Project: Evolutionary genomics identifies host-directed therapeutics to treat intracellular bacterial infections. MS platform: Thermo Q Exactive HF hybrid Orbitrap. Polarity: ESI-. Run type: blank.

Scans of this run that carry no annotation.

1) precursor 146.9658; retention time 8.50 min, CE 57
61.988:100 102.949:27 56.623:15 50.031:14 56.856:12 51.851:11

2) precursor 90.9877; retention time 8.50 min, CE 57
70.694:100 65.840:82 71.284:81 52.717:80

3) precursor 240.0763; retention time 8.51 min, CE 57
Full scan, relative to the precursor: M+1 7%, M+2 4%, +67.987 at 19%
172.089:100 79.957:11 104.066:10 77.976:9 63.962:8 240.076:6 206.757:4 126.963:3 222.952:3

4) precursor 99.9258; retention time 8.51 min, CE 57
99.926:100 81.010:4 55.988:4 74.588:3 57.439:3

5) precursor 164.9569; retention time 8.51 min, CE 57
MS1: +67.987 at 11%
96.970:100 78.959:95 91.495:9

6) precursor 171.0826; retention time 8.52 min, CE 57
79.957:100 63.962:99 77.977:67 171.082:55 104.065:39 103.059:22 61.982:20 81.971:8 72.009:7 154.047:7 73.015:7 105.071:6 153.040:6 62.068:5

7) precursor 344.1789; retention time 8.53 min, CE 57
171.082:100 172.090:61 273.716:34 304.735:33 226.055:31 154.128:31 161.083:30 150.069:30 81.089:28

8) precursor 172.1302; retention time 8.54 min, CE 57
79.957:100 63.962:95 77.977:80 104.066:65 61.981:20 73.015:17 154.047:17 105.072:12 81.972:9 74.021:3

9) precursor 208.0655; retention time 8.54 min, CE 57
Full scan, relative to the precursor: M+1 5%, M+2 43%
172.088:100 147.070:43 162.543:40

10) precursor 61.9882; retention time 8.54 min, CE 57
61.988:100

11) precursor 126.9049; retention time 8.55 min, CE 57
126.905:100 53.775:1 74.651:1

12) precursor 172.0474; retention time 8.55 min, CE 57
79.957:100 63.962:90 77.977:75 104.066:67 61.982:16 73.015:16 154.046:16 105.072:10 81.971:9 82.005:3

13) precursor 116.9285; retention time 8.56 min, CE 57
116.929:100 99.926:69 100.926:2 73.029:2

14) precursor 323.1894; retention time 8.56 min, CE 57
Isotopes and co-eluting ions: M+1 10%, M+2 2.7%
150.093:100 172.088:8 131.077:7 132.082:6 132.060:5 78.959:4 215.207:4 223.278:4 207.047:3 112.060:3 301.071:3

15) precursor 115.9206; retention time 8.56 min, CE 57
99.926:100 115.921:84 83.999:5 104.115:4

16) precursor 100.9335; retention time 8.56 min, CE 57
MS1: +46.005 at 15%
100.934:100 52.647:41

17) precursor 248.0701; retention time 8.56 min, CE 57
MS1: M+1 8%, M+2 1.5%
96.970:100 78.959:82 150.093:3

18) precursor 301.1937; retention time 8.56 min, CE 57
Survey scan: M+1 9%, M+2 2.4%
150.093:100 131.077:7 65.891:6 86.872:6 91.075:5

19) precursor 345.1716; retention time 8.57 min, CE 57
150.093:100 172.089:40 345.172:20 131.076:10 79.957:7 63.963:6 84.002:4 150.063:4

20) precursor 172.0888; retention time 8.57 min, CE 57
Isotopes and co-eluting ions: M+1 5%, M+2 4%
79.957:100 63.962:95 172.089:94 77.977:81 104.066:60 61.981:22 154.047:17 73.015:14 105.072:12 81.972:9

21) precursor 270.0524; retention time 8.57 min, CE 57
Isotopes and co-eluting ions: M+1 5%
78.959:100 150.093:98 96.970:80 270.052:23 131.076:8 132.083:6 218.887:5 132.060:4 128.054:3

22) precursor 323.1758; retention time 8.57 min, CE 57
150.093:100 323.176:21 131.076:9 132.083:5 132.061:4 112.060:3

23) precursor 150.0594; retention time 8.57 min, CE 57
131.076:100 132.083:53 132.060:45 112.059:33 130.070:29 106.103:26 88.071:25 113.066:18 133.067:16 128.055:16 131.054:15 87.064:14 111.053:13 76.037:12 60.042:9 129.061:8 59.036:8 75.031:7 89.044:6 89.077:6 73.015:6 103.082:5 85.048:5 127.048:5 100.059:5 77.043:4 101.043:4 84.042:4

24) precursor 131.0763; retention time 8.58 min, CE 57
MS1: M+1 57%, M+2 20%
131.077:100 112.060:24 88.071:13 85.048:12 104.924:11

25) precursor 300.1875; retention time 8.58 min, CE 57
150.093:100 149.087:84 151.946:23 108.101:21

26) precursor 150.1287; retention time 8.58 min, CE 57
131.076:100 132.083:52 132.060:45 112.060:35 106.103:31 130.070:30 88.071:25 131.054:19 113.066:18 87.064:17 128.055:17 76.037:15 133.067:15 111.053:14 60.042:10 75.031:8 59.036:8 73.015:7 129.061:7 89.043:6 85.049:5 89.077:5 127.048:5 101.043:4 100.059:4 103.081:4 88.037:3 109.037:3

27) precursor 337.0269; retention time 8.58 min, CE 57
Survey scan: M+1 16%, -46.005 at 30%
99.926:100 273.995:94 230.004:41 218.004:35 115.921:30 246.000:22 332.905:13 200.202:12 231.123:12 325.868:12 51.042:11 220.968:11 202.959:11 257.239:11 267.143:11

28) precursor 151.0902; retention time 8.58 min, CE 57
132.080:100 133.087:58 133.064:49 113.063:40 131.074:32 107.107:23 114.070:19 132.058:17 89.074:16 134.071:14 112.057:13 129.058:11 76.037:11 88.068:10 59.036:9 87.064:7 60.042:6 75.031:6 106.103:6 130.065:5 128.052:5 104.085:5 60.039:4 90.080:4 86.052:4 101.041:4 73.016:3 107.101:3

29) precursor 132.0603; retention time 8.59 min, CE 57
132.060:100 112.059:11 113.065:9 85.048:7 121.032:6

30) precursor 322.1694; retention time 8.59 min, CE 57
150.093:100 149.087:80 322.170:32 131.076:15 130.070:8 112.059:8 203.014:6 109.072:6 94.855:6

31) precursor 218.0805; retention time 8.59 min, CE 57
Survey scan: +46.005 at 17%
150.093:100 131.077:9 205.844:5 155.010:4 65.027:4

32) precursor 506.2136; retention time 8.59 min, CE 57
355.113:100 321.060:79 190.008:68 338.088:33 133.067:15 78.959:14 189.001:13 86.055:11 204.997:11 141.989:9 85.049:8 274.049:8 103.920:8 206.004:8 310.710:7 211.154:6 149.130:6

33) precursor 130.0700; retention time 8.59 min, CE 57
130.070:100 99.926:46 102.413:43 107.706:40 56.478:39 101.634:38 122.275:36 78.779:35 69.043:34

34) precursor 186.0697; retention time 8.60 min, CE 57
150.093:100 99.926:85 96.970:71 123.475:54

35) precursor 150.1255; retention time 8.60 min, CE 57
131.076:100 132.082:54 132.061:44 112.060:43 88.071:30 130.070:28 106.103:28 113.066:19 76.037:19 131.054:17 111.053:15 87.064:14 128.055:14 133.067:14 60.042:12 59.036:12 75.031:11 73.015:10 89.044:8 89.077:8 103.081:6 101.044:6 127.048:6 129.061:5 84.042:5 85.049:5 100.060:5 69.043:4

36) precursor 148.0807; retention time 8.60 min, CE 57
130.070:100 131.076:83 111.053:47 148.080:41 112.059:35 105.098:31

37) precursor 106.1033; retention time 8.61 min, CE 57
58.199:100 75.746:96

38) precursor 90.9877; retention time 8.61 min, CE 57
60.159:100 51.105:100 51.396:97 87.527:97 55.964:93 84.685:92 79.771:88

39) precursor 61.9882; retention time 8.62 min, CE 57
61.988:100

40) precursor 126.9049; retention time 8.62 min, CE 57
126.905:100 72.281:1 78.314:1 51.882:1

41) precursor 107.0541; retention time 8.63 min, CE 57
75.031:100 73.015:75 107.054:47 96.770:5 87.682:4 91.722:4 53.626:4 62.611:4

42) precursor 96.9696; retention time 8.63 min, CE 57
78.959:100 96.970:12

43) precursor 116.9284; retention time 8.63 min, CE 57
116.928:100 99.926:75

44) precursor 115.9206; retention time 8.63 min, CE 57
115.921:100 99.926:90 66.814:4 57.589:3

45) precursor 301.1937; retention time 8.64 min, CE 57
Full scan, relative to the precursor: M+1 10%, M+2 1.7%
150.093:100 78.959:17 131.077:12 104.064:10 84.007:10 104.101:10 74.024:9 88.120:9

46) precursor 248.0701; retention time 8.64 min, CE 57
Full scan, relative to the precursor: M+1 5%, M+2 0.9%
96.970:100 78.959:73 219.987:21 99.926:6 203.993:4 150.094:3

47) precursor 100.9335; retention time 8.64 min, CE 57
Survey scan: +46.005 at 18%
100.934:100 94.040:35

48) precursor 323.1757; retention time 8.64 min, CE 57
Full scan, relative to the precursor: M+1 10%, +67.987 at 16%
150.093:100 323.176:24 131.076:10 132.083:5 132.061:5 112.059:4 219.878:4 104.877:3

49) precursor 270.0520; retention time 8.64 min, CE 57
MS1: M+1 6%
150.093:100 78.959:63 96.970:59 270.052:26 131.077:8 132.082:4

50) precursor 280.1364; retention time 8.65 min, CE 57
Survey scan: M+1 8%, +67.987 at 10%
150.093:100 107.054:61 280.136:45 131.077:13 73.016:11 75.031:8 132.082:4 99.926:4 228.221:3 234.805:3 78.959:3 101.981:3

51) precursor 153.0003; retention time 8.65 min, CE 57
89.004:100 153.000:9 62.654:6 132.993:5
